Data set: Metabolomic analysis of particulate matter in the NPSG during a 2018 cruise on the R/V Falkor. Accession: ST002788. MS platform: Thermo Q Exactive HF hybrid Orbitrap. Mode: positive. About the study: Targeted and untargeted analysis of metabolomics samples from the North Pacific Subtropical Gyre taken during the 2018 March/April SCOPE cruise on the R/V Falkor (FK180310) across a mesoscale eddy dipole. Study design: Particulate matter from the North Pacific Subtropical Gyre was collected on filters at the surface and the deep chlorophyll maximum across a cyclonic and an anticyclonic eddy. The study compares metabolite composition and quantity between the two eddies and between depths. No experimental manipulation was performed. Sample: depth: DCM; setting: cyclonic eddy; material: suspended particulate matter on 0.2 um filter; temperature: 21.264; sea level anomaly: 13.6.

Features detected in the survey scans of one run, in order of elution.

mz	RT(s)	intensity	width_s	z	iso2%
299.222	314	1.2e5	38	-	-
340.197	314	7.5e4	111	-	-
94.546	314	6.5e4	56	-	-
429.005	314	5.8e4	16	-	-
374.254	314	5.5e4	33	-	-
230.175	314	5.3e4	11	-	-
359.207	314	4.9e4	4	-	-
359.169	314	4.7e4	7	-	-
363.221	315	7.3e4	15	-	-
265.143	315	6.6e4	27	-	-
476.286	315	5.6e4	11	-	-
186.944	315	5.5e4	16	-	-
383.206	315	5.4e4	15	-	-
153.102	316	5.0e4	18	-	-
137.133	317	6.2e4	83	-	-
387.200	319	5.6e4	10	-	-
232.191	320	6.7e4	134	-	-
83.086	320	5.3e4	26	-	-
385.221	320	5.2e4	6	-	-
120.973	320	4.6e4	9	-	-
87.056	321	5.2e4	16	-	-
167.118	322	6.5e4	10	-	-
99.025	322	6.1e4	10	-	-
313.144	322	5.8e4	29	-	-
70.066	322	5.0e4	13	-	-
292.015	323	2.1e5	338	-	-
274.274	323	9.1e4	470	-	-
228.092	323	7.6e4	6	-	-
251.985	323	5.8e4	8	-	-
324.166	323	4.4e4	12	-	-
220.155	324	6.6e4	27	-	-
478.302	324	5.1e4	6	-	-
359.206	324	4.8e4	6	-	-
129.091	325	1.5e5	487	-	-
306.155	325	1.2e5	439	-	-
310.186	325	9.9e4	434	-	-
354.051	325	7.2e4	105	-	-
157.123	325	5.9e4	18	-	-
240.143	325	5.9e4	5	-	-
315.143	326	7.7e4	188	-	-
244.191	326	6.9e4	128	-	-
187.144	326	6.6e4	5	-	-
244.118	326	6.2e4	53	-	-
494.296	326	6.0e4	8	-	-
107.050	326	5.6e4	10	-	-
188.092	326	5.1e4	7	-	-
239.164	326	1.0e5	402	-	-
189.124	326	6.4e4	10	-	-
184.097	326	6.3e4	13	-	-
464.286	326	6.1e4	47	-	-
110.069	327	5.7e4	11	-	-
279.159	327	5.3e4	9	-	-
301.165	328	1.6e5	450	-	-
147.984	328	6.7e4	18	-	-
85.029	328	6.7e4	12	-	-
119.992	329	9.8e4	20	-	-
240.123	329	7.1e4	160	-	-
93.041	329	6.3e4	18	-	-
213.149	330	1.7e5	470	-	-
271.154	330	1.6e5	450	-	-
225.149	330	1.1e5	451	-	-
311.185	330	1.1e5	272	-	-
318.155	330	9.8e4	313	-	-
338.181	330	7.1e4	312	-	-
339.180	330	7.0e4	15	-	-
281.175	330	5.4e4	5	-	-
223.977	331	2.4e5	396	-	-
255.159	331	1.8e5	451	-	-
280.264	331	1.4e5	270	-	-
237.149	331	1.4e5	399	-	-
341.196	331	1.4e5	290	-	-
297.170	331	1.0e5	282	-	-
310.311	331	7.8e4	79	-	-
381.231	331	7.6e4	292	-	-
284.149	331	7.4e4	19	-	-
343.212	331	6.1e4	21	-	-
243.123	332	2.5e5	437	-	-
241.144	332	2.2e5	482	-	-
285.170	332	1.5e5	450	-	-
350.181	332	1.2e5	405	-	-
91.030	332	1.1e5	491	-	-
276.196	333	2.6e5	475	-	-
119.086	333	2.2e5	48	-	-
195.102	333	1.7e5	487	-	-
408.223	333	1.4e5	355	-	-
302.160	333	1.3e5	312	-	-
287.149	333	1.1e5	413	-	-
454.265	333	9.2e4	134	-	-
192.102	333	8.8e4	397	-	-
271.191	333	7.8e4	248	-	-
399.200	333	7.8e4	241	-	-
313.127	333	6.9e4	23	-	-
296.170	333	5.5e4	12	-	-
274.165	334	1.9e5	451	-	-
209.118	334	1.8e5	481	-	-
227.212	334	1.1e5	431	-	-
294.155	334	1.1e5	321	-	-
224.128	334	1.0e5	303	-	-
335.190	334	8.8e4	279	-	-
203.092	334	8.0e4	284	-	-
